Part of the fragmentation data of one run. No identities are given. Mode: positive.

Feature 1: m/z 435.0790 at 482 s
89.0583:39 121.0407:124 121.1001:40 122.0469:41 139.1278:46 150.0279:28 161.0571:61 161.1188:31 162.0760:46 179.1122:38 180.1071:26 187.1067:32 187.1574:28 189.0160:43 189.0499:32 189.0628:55 213.1207:88 229.0462:71 247.0869:45 247.0984:328 248.0940:39 248.1173:45 258.1616:40 265.9316:36 287.0904:633 293.1415:51 323.1678:55 347.1801:34 354.2336:30 368.7171:77 395.1028:27 395.2210:999 396.2250:31 417.2687:32 417.2834:40

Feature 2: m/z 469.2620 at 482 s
210.1327:275 242.1348:166 254.9421:136 316.1379:128 336.1313:155 409.7130:131 410.1198:142 411.1985:999 412.2108:166 418.2578:120 428.2477:131 429.2275:205 461.6643:112

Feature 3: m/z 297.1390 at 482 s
80.9703:24 85.0671:35 105.0747:30 107.0863:70 119.0896:82 121.0738:26 121.0984:73 121.1043:70 131.0828:51 133.0997:43 133.1142:32 135.0803:98 136.0888:27 149.0938:32 149.1010:26 149.1352:220 159.1166:198 159.1274:27 161.1363:37 163.1127:62 177.1267:999 177.1344:462 178.1276:56 187.1188:24 188.1128:56 205.1246:502 206.1229:84 206.1346:48 210.1210:33 220.1363:32 226.1434:29 237.1477:35 269.0996:50 279.1977:31 280.1689:24 297.1421:52

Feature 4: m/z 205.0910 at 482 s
79.0525:217 91.0553:945 93.0675:176 93.0727:342 103.0510:119 105.0689:723 105.0782:178 106.0753:115 107.0871:999 115.0522:270 116.0639:122 117.0783:289 118.0762:127 118.0934:227 119.0794:143 119.0862:577 121.0628:164 121.0972:200 121.1043:403 122.1070:133 129.0716:740 130.0767:296 131.0875:479 133.1006:173 135.0725:175 135.0817:262 136.0834:137 144.0672:117 144.0904:120 144.1021:457 145.1006:280 147.0770:176 149.0983:490 149.1307:127 187.1064:120 190.0676:184

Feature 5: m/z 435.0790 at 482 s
117.0689:86 121.0378:63 121.0447:58 121.0494:41 143.0023:39 148.0472:58 149.0238:131 167.1141:52 175.1048:49 189.0191:48 189.0608:57 191.1408:58 199.0998:45 200.9500:41 208.0737:46 214.0927:104 229.0470:220 230.0586:120 239.1162:58 247.0998:329 248.1084:77 252.1536:76 271.1569:53 287.0955:778 288.0904:39 289.1700:48 294.1444:42 348.2309:41 362.1112:42 363.2090:73 373.2731:69 374.2902:39 386.0901:173 389.2383:46 395.2244:999 400.3447:44

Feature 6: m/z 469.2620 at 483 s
149.0361:274 352.0840:481 411.1985:999 429.1812:361

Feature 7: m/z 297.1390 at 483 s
93.0726:98 107.0904:94 109.1032:128 115.0288:84 119.0900:298 121.0980:84 121.1061:227 122.1133:70 131.0852:192 135.0855:117 135.1186:214 145.0964:59 149.0955:107 149.1299:131 159.1178:294 160.1178:55 160.1245:58 163.1098:81 165.1336:54 177.1268:999 177.1381:292 178.1255:57 178.1356:90 186.1028:65 187.1121:60 205.1241:494 205.1377:107 237.1611:119 239.1535:72 254.2913:67 262.1452:61 266.1007:55 269.1099:56 279.1065:68 280.2146:60 282.0864:68

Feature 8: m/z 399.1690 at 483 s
87.0471:140 110.0787:384 130.0728:107 137.1361:158 157.0171:107 164.0593:134 193.0566:125 204.1066:128 211.0603:180 239.1313:113 253.1267:94 256.1880:91 260.1305:107 271.0864:229 281.1381:279 282.1520:101 283.1174:140 285.2446:137 289.1344:113 301.1460:128 305.2050:158 312.2251:122 313.1626:131 314.1583:101 315.2020:91 320.1392:116 320.1875:107 327.1438:999 343.1349:382 343.1476:148 359.2143:128 362.2339:110 367.1819:140 378.2234:137 381.2935:189 382.2343:152

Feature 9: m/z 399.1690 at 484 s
81.0744:60 83.0912:55 95.0916:95 164.1029:53 165.0668:62 170.0467:69 181.0806:53 196.1763:77 211.0582:93 215.0874:57 215.1058:66 225.0686:66 234.1283:60 246.1263:57 270.1819:62 272.0894:159 279.0911:86 281.1364:77 282.1297:71 282.1391:77 282.1604:190 283.1006:120 283.1121:170 287.1263:55 301.1605:66 303.8855:102 319.2126:58 327.1460:999 343.0943:75 343.1390:129 344.1221:66 345.1736:197 353.2193:129 354.2393:64 357.9908:55 371.2264:129

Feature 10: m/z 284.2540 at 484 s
85.0985:166 88.0805:206 95.0897:257 102.0905:366 117.0662:166 132.0829:263 134.0740:172 141.0744:498 145.1004:217 147.0442:154 150.1372:189 157.0016:189 158.9950:177 162.9419:177 173.1109:240 173.9064:235 185.0534:240 187.1196:172 196.1175:200 197.0520:257 197.1106:166 198.1359:309 199.1353:206 212.1374:160 213.1485:223 223.1462:355 225.0775:200 225.1371:194 225.1563:252 227.0938:166 240.1481:235 249.1630:229 266.1812:488 266.1949:999 267.1849:265 267.1963:387

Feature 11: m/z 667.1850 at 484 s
135.0818:139 189.0585:125 207.0674:660 208.0773:125 244.1535:129 265.1035:342 271.1945:146 335.3057:132 355.0711:148 355.0818:294 379.1926:115 412.2132:129 413.1298:522 428.5263:207 439.1561:129 453.1147:139 453.1283:193 471.1713:999 472.1632:295 493.1607:156 561.3452:129 565.1453:115 609.1487:224 626.3197:115 639.5314:112 646.3845:325

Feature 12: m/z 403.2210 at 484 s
91.0562:547 109.0707:607 114.9712:321 140.0439:999 187.1495:392 189.0899:392 191.1156:654 196.0926:404 204.0212:559 229.2076:345 238.2230:404 241.1421:595 244.2099:357 246.0356:333 250.1881:321 250.2556:333 255.1187:512 259.0982:321 278.1618:321 287.1650:702 288.1380:321 288.1719:404 299.1376:321 299.2031:571 301.1870:595 321.1159:559 327.2662:428 329.1358:321 329.1679:381 345.2807:333 357.2033:583 362.1884:333 363.1752:512 363.2321:321 376.1994:535 385.3104:404

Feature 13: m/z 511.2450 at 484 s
87.0420:49 89.0642:36 135.0473:36 141.0629:175 151.9480:100 158.0944:31 159.0796:281 161.0967:44 163.0420:53 179.1019:92 181.0423:40 197.0821:36 201.0864:213 201.0959:58 209.1204:539 210.1173:41 237.1140:999 238.1231:74 241.1541:36 244.1586:51 253.9556:34 265.1763:46 281.0503:43 291.0915:46 293.1784:137 303.1534:41 371.1786:39 386.1441:37 387.3196:41 426.2490:47 433.2480:51 451.2614:56 455.2352:67 470.2982:48 471.1823:75 476.2866:52

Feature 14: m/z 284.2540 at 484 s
70.0638:221 70.0706:307 77.0429:204 84.0559:392 97.0712:204 107.0963:341 124.1288:159 131.0849:188 147.1261:188 149.1374:295 151.0289:216 157.1081:165 160.1219:182 168.1019:585 169.1042:250 170.1007:165 174.0603:170 178.1374:165 180.0871:267 185.0989:193 199.1313:233 209.1469:182 212.1445:176 229.1452:182 240.1719:284 242.0918:216 243.0683:170 251.1651:233 252.1058:221 260.0089:210 266.1392:193 266.1932:999 267.1953:410 267.2106:937 269.1576:221 270.1750:221

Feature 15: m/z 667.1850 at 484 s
207.0587:89 217.1527:85 265.1119:989 297.0317:123 355.0869:89 356.0943:94 389.2309:92 403.1059:104 412.2118:89 413.1160:112 413.1339:123 471.1399:82 471.1668:999 472.1757:237 472.1964:76 482.2401:104 493.1552:397 553.2767:77 606.3979:80 609.1602:372 610.1314:102 610.1604:116 650.4471:128

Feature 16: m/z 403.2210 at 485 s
87.0477:384 94.0722:676 109.1044:676 131.0887:584 135.1039:384 138.0955:430 146.9866:384 149.0201:630 153.0659:384 157.0902:584 182.0932:584 183.0772:384 190.1229:599 201.1151:415 205.1405:845 248.1800:430 256.2149:538 261.1119:446 265.1178:369 269.1994:399 279.1031:999 279.1645:646 287.1280:568 307.2271:876 321.1896:492 329.2101:384 335.1982:738 343.1016:399 362.1732:630 363.1722:415 384.1238:461

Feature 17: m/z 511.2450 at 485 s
131.0728:112 133.0792:70 138.0934:78 141.0656:288 147.1080:83 159.0793:72 192.1171:102 201.0793:78 201.0918:102 204.0641:76 209.1198:719 210.1214:89 210.1320:91 222.0675:72 237.1131:999 238.1223:93 239.1249:93 265.1898:81 268.1953:78 286.2350:102 313.1276:173 320.6965:83 331.2341:68 343.2144:89 364.2451:85 384.2509:72 397.2428:72 410.1956:82 415.1409:97 435.1646:95 443.4961:152 462.2463:82 471.1806:87 471.2015:83 475.3068:135

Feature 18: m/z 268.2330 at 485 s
71.0857:363 79.0519:194 81.0689:440 81.0753:221 83.0874:190 85.1064:206 95.0806:162 95.0878:833 105.0702:190 109.1013:446 110.1036:165 117.0727:132 121.0978:351 123.0995:124 135.1037:136 135.1144:122 135.1207:179 143.0978:116 144.0876:120 149.1308:334 157.0652:165 169.1092:202 170.1218:149 195.1169:173 197.1226:260 211.2112:615 223.1354:198 224.0704:198 224.1424:281 233.1382:136 237.0758:215 251.0887:149 252.0849:165 252.1046:999 253.1239:243 254.1392:194

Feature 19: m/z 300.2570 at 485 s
100.0741:999 100.0803:731 101.0828:110 121.1006:38 127.0608:51 147.1284:45 148.1098:36 149.0902:41 151.0110:59 156.0679:39 159.0818:36 160.0769:36 166.0798:47 171.1253:38 177.1290:168 178.8903:38 189.1257:57 202.1008:41 204.0487:47 204.1818:44 209.1403:62 213.0575:39 214.1611:69 230.0977:42 239.2606:41 242.1948:38 259.0698:42 259.0827:39 261.1848:42 282.1874:160 282.2197:240 282.2760:154 283.1917:50 284.0702:186 285.2511:72 286.1000:69

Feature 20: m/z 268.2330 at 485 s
57.0729:436 71.0888:327 79.0553:260 81.0710:411 83.0845:520 85.1039:596 95.0813:313 95.0886:736 109.0994:252 109.1091:260 112.1206:369 121.0379:311 121.0978:562 121.1069:378 123.1273:243 144.1034:411 149.0257:428 149.1278:319 150.1373:235 163.1135:713 182.0984:327 196.1097:587 197.1181:269 199.0544:386 210.0963:286 211.1988:317 211.2064:304 214.1597:302 222.0546:386 224.0639:688 224.1021:386 225.1492:999 237.0737:369 239.1594:252 252.1133:848 254.1110:336

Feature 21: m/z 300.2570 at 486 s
56.0497:94 71.0872:129 77.0408:115 81.0721:146 86.0695:157 96.9931:118 98.0990:181 100.0749:991 100.0803:999 101.0761:190 101.0827:273 104.9359:83 119.0825:90 127.0984:90 161.1161:83 185.1278:104 198.1303:146 200.0706:111 203.1401:83 205.1218:150 213.1617:87 216.1826:97 228.1792:209 229.1980:202 231.1112:122 243.1883:83 244.2188:167 245.0349:129 253.2036:90 256.2084:278 259.1844:111 272.2360:122 282.1746:83 282.2235:104 282.2763:247 284.0701:90

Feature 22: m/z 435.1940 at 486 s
89.0599:35 97.0658:33 99.0826:43 101.0658:63 119.0976:61 121.1118:34 123.1181:34 147.0950:57 160.1161:35 173.1581:33 176.1083:33 191.1136:51 191.1687:51 201.1635:63 255.1570:140 263.0910:39 283.2453:59 285.1612:141 285.1836:65 286.1660:35 303.1681:39 315.1833:251 331.1633:31 334.1987:40 345.1866:364 345.1988:210 354.2387:42 375.1949:564 375.2090:281 376.1964:98 377.2177:36 395.1733:39 405.2110:999 406.2202:76 417.2767:39 431.2734:40

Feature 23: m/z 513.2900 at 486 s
114.0883:698 161.0987:857 177.1108:714 221.0110:920 231.1043:857 265.1037:619 295.1898:650 319.1469:650 368.1543:841 412.2307:666 418.2504:809 490.7992:587 496.2304:999

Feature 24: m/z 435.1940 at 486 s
89.0629:164 109.0975:78 121.1089:97 155.1454:204 158.0909:68 201.1248:97 213.1598:158 241.1458:83 249.1556:114 255.1553:441 255.1712:96 256.1621:167 263.0865:138 263.1029:68 266.1649:87 285.1669:99 288.0758:107 299.2189:148 315.1779:687 339.0907:97 345.1915:999 346.1877:204 354.0667:83 354.1969:68 358.2583:73 360.1816:107 365.2475:73 375.1975:886 375.2254:102 376.2135:342 377.2129:95 389.3402:194 405.2101:844 406.2070:87 406.2263:175 417.2145:80

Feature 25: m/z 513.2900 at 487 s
100.1097:581 105.0384:910 131.0886:999 158.0488:596 192.1347:850 210.1476:686 211.1021:641 381.6748:746 383.1934:790 413.8109:775 432.1769:671 472.2427:734 473.2650:611

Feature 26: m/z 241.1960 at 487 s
61.0446:101 71.0862:86 77.0419:97 83.0818:133 97.0685:111 100.1137:198 105.0700:180 107.0496:72 114.9616:101 116.9334:72 118.0619:187 131.0533:90 157.1023:104 159.0289:464 159.1463:86 183.1165:90 185.1375:140 186.0883:79 186.1408:144 191.1387:79 199.0676:248 200.1101:929 200.1635:104 201.0662:86 210.1253:75 212.0312:79 212.1096:347 212.1205:98 214.1234:999 215.1316:108 223.0486:126 223.0901:97 224.1401:79 226.1212:133 227.1222:208 234.7458:93

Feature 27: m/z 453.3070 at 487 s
107.0847:455 107.0904:177 109.1027:346 119.0868:599 121.1030:821 123.1168:515 131.0843:323 133.0975:277 143.0866:303 145.1011:577 147.1133:291 149.1329:329 159.1182:291 163.1504:182 173.1301:182 187.1493:502 189.1647:437 190.1638:180 191.1352:178 191.1728:192 199.1533:286 201.1619:999 203.1775:201 205.1533:324 205.1646:410 213.1628:693 215.1830:197 217.1675:212 220.1819:224 241.1189:198 267.2090:303 369.2322:189 379.3040:221 407.3234:412 407.3407:345 435.3201:207

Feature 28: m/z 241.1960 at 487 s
61.0388:98 100.1134:91 106.0732:96 111.0445:52 116.1417:61 130.1259:54 140.0701:80 142.0826:78 143.0813:65 151.0945:52 153.0659:46 159.0160:70 159.0236:163 159.1485:131 160.1562:67 167.0889:56 177.0664:44 182.1017:111 186.0902:111 186.0986:119 196.1125:133 199.0991:98 200.1062:684 201.0619:70 208.1107:70 209.1292:65 212.0708:56 212.1033:196 212.1134:114 212.1185:54 214.1217:999 214.1385:446 226.1177:52 226.1243:125 227.1323:168 227.1435:94

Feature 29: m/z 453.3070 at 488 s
89.0664:185 105.0749:328 107.0851:459 119.0842:605 119.0956:291 121.0992:277 133.1034:526 145.1015:999 147.1202:267 159.1187:437 163.1473:249 173.1340:350 187.1477:394 187.1552:548 189.1669:740 190.1641:220 191.1810:221 199.1563:196 201.1633:583 201.1742:213 202.1691:370 203.1792:462 204.1873:231 205.1530:413 205.1614:701 213.1688:979 217.1637:398 217.2023:345 219.1724:807 219.1854:220 240.1386:181 267.2014:238 379.1690:178 407.3215:582 407.3384:861 408.3440:243

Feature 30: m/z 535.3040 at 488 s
117.0602:437 124.0750:364 133.0856:356 206.1247:315 276.0986:243 310.1850:283 316.6836:323 364.0720:259 392.1924:267 425.1674:340 433.1598:307 435.9460:348 446.7282:874 446.7485:291 455.2790:275 495.2720:243 495.3593:402 495.3798:999

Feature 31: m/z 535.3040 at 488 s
133.0832:456 213.1060:428 268.2645:493 282.1569:688 283.2459:389 315.1606:350 318.8367:947 337.7800:532 388.2267:350 388.3228:999 395.2538:376 404.2177:688 410.7533:428 427.2560:337 460.2223:688 485.4825:480 491.8197:467 494.1439:467 495.2747:649 495.3663:584 495.3827:779 507.2793:376 513.7917:402 519.2748:350

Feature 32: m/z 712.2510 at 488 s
149.0268:149 207.0641:199 207.0738:72 265.1072:999 266.1088:99 266.1198:25 294.1757:21 413.1233:22 472.1798:23 676.9025:28 677.2321:28 707.6612:25

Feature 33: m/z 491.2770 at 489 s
114.0935:284 124.0791:525 181.0623:233 219.1472:343 221.1512:270 254.0860:233 281.1510:379 313.1516:299 347.2343:999 364.1253:226 390.2453:335 412.7429:211 433.2303:204 456.3466:248 469.2451:277 474.3503:313

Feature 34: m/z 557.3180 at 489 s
59.0535:500 108.0867:392 115.0778:460 115.0863:245 121.0747:353 133.0817:235 133.0888:313 134.0934:255 211.1211:999 272.2105:235 275.1144:235 317.6848:274 329.6634:294 335.2554:304 356.0869:284 375.2602:245 382.9667:235 404.7195:255 405.1120:225 419.0565:235 429.2173:225 442.2162:421 481.2175:235 483.2192:294 485.2951:225 489.9430:274 497.2389:323 499.2452:235 499.2755:235 509.3099:235 512.3265:343 516.8798:235 521.4233:235 540.1473:284 541.2427:235 553.3947:225

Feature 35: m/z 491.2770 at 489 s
55.0564:402 89.0593:434 114.0942:347 190.0941:803 265.1145:684 273.2392:369 285.0694:575 323.1789:358 329.2940:575 335.1646:445 337.0233:434 365.1356:999 419.4404:402 447.2618:380 448.1967:391 450.1930:673 451.1639:380

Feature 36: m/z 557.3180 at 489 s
89.0667:819 107.0127:655 117.0923:622 145.0470:475 204.1977:426 226.1640:508 261.1085:409 291.2185:622 306.2347:491 338.3331:999 339.1718:442 343.2106:426 343.6815:655 374.1173:884 387.1212:491 415.2581:475 430.8735:442 434.2266:442 444.2585:524 445.1921:704 476.2182:524 478.1824:442 481.2560:475 486.3632:851 505.2126:442 514.2271:622 517.3317:491 519.3392:540 522.2647:475 540.2806:426 540.3141:409 546.8204:442

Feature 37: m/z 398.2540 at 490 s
55.0576:65 72.0472:84 83.0892:206 100.0791:196 100.1134:113 110.0636:214 111.0457:589 128.0706:585 128.0830:83 135.1204:152 137.0932:56 152.1402:51 152.1481:55 153.1354:56 171.1345:105 171.1458:160 182.1550:483 182.1650:82 201.1323:65 210.1489:999 210.1590:416 211.1519:138 211.1589:90 217.1353:67 223.0875:61 241.0785:61 246.0587:51 280.1884:115 281.1382:143 327.1289:64 327.1389:236 358.2052:92 358.2598:69 380.7145:65 391.1828:53 398.2569:65

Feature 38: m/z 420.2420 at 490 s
85.1096:337 125.0964:311 171.0481:389 180.1040:324 183.1771:298 183.9855:714 191.0960:428 211.1292:311 217.0779:467 222.1176:999 240.2343:311 250.1393:571 250.1570:415 277.0769:415 281.0951:311 287.1731:311 294.1457:363 297.0848:921 309.0933:493 322.2148:298 335.1030:791 339.1719:298 350.1331:597 350.1527:740 358.1857:350 360.1610:454 361.0063:298 376.2441:298 379.2141:311 384.2696:753 385.2042:311 393.2858:610 402.2205:519 403.2151:493 405.0642:947

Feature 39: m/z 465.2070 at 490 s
127.0750:54 132.0248:29 155.0770:32 167.0753:55 211.0827:31 233.0597:35 255.1553:87 266.1569:39 285.1670:121 286.1672:45 291.2230:35 297.0719:30 315.1811:161 323.1431:31 323.1990:34 342.2299:45 345.1790:111 345.1963:170 346.1978:37 351.2518:40 360.8522:43 364.2285:58 375.2020:578 375.2377:34 376.2121:73 379.1402:33 405.2121:773 406.2092:46 416.2369:33 425.2340:62 430.2980:51 435.2221:999 435.2626:38 436.2250:48 436.2416:34 447.2221:39

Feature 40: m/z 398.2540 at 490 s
100.0790:204 100.1120:98 101.0588:107 110.0604:104 111.0452:502 128.0727:535 128.0795:115 135.1222:100 152.1441:233 153.1382:136 169.0564:139 169.1486:79 171.1373:93 182.1568:493 183.1754:81 209.0893:84 210.1301:70 210.1503:999 210.1622:266 211.1515:61 211.1607:120 243.1416:64 252.2226:58 256.2702:59 266.1697:70 267.1610:116 279.1221:105 280.1898:108 281.1331:86 293.1731:65 321.2477:61 327.1324:170 327.1465:424 357.1562:178 357.1972:95 370.1422:76

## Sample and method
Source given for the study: cover crops
Preparation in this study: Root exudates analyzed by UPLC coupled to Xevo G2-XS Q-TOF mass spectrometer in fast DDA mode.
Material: root exudate
Data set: CoverCrop RootExudates LCMS/MS DDA
Repository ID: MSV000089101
